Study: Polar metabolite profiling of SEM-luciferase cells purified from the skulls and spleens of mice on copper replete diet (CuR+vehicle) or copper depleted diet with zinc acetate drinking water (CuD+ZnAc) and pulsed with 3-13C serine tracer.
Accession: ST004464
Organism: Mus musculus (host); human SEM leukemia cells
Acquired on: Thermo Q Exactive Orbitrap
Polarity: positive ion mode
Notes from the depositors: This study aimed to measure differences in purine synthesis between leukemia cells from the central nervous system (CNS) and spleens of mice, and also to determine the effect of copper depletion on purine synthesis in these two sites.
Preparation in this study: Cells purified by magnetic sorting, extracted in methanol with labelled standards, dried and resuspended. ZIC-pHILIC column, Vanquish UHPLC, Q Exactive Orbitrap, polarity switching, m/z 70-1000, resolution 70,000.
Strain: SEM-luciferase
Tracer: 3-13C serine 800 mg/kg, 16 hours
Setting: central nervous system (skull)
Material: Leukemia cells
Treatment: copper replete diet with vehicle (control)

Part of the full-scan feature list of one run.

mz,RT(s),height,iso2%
752.483,694,1.3e5,-
278.077,694,1.3e5,-
368.297,694,1.2e5,-
707.756,694,1.2e5,-
523.938,694,1.1e5,-
561.935,694,1.1e5,-
506.039,694,1.1e5,-
621.535,695,1.2e6,-
97.028,695,4.4e5,-
325.029,695,3.9e5,-
578.890,695,3.1e5,-
522.899,695,2.5e5,-
705.762,695,1.5e5,-
626.964,695,1.2e5,-
150.127,695,1.1e5,-
263.079,696,1.2e6,-
710.617,696,5.2e5,-
621.911,696,3.0e5,-
194.084,696,1.9e5,-
306.081,696,1.7e5,-
619.913,696,1.6e5,-
353.308,696,1.2e5,-
249.065,698,1.0e6,-
710.474,698,9.8e5,-
215.079,698,7.3e5,-
245.071,698,5.3e5,-
927.972,698,3.8e5,-
184.064,698,1.8e5,-
474.962,698,1.5e5,-
426.966,698,1.3e5,-
829.227,698,1.2e5,-
352.071,698,1.2e5,-
267.188,698,1.2e5,-
949.956,698,1.1e5,-
259.013,699,1.8e5,-
711.759,699,1.3e5,-
384.058,700,5.7e5,-
623.284,700,1.9e5,-
466.988,700,1.8e5,-
887.027,700,1.6e5,-
318.040,700,1.2e5,-
380.099,700,1.1e5,-
152.056,701,1.1e6,-
712.043,701,4.4e5,-
465.984,703,1.1e6,-
585.016,703,2.3e5,-
317.036,706,5.5e5,-
406.076,706,2.0e5,-
712.186,707,4.7e5,-
357.026,707,3.0e5,-
766.823,707,1.9e5,-
422.070,707,1.7e5,-
711.973,707,1.5e5,-
688.021,707,1.4e5,-
389.013,707,1.2e5,-
315.068,707,1.2e5,-
712.044,708,4.8e5,-
710.761,708,3.0e5,-
766.900,708,1.7e5,-
708.191,708,1.6e5,-
335.047,708,1.2e5,-
622.036,708,1.1e5,-
711.900,709,2.7e5,-
830.391,709,2.6e5,-
830.476,709,2.4e5,-
184.064,709,2.3e5,-
712.118,709,1.6e5,-
301.140,709,1.6e5,-
240.239,709,1.3e5,-
370.079,709,1.1e5,-
309.997,710,1.5e6,-
243.020,710,1.2e6,-
828.560,710,9.1e5,-
176.994,710,7.8e5,-
712.329,710,4.3e5,-
362.027,710,3.2e5,-
289.971,710,2.8e5,-
285.085,710,2.7e5,-
214.226,710,2.6e5,-
823.564,710,2.6e5,-
314.952,710,2.4e5,-
269.021,710,1.6e5,-
766.589,710,1.5e5,-
165.018,710,1.2e5,-
230.170,710,1.1e5,-
378.047,711,1.1e6,-
292.972,711,9.9e5,-
830.891,711,4.7e5,-
330.993,711,4.3e5,-
712.617,711,2.4e5,-
830.644,711,2.2e5,-
184.066,711,2.2e5,-
681.450,711,2.1e5,-
213.014,711,2.1e5,-
966.952,711,1.5e5,-
291.966,711,1.4e5,-
295.142,711,1.2e5,-
506.224,711,1.2e5,-
86.060,711,1.1e5,-
926.988,711,1.1e5,-
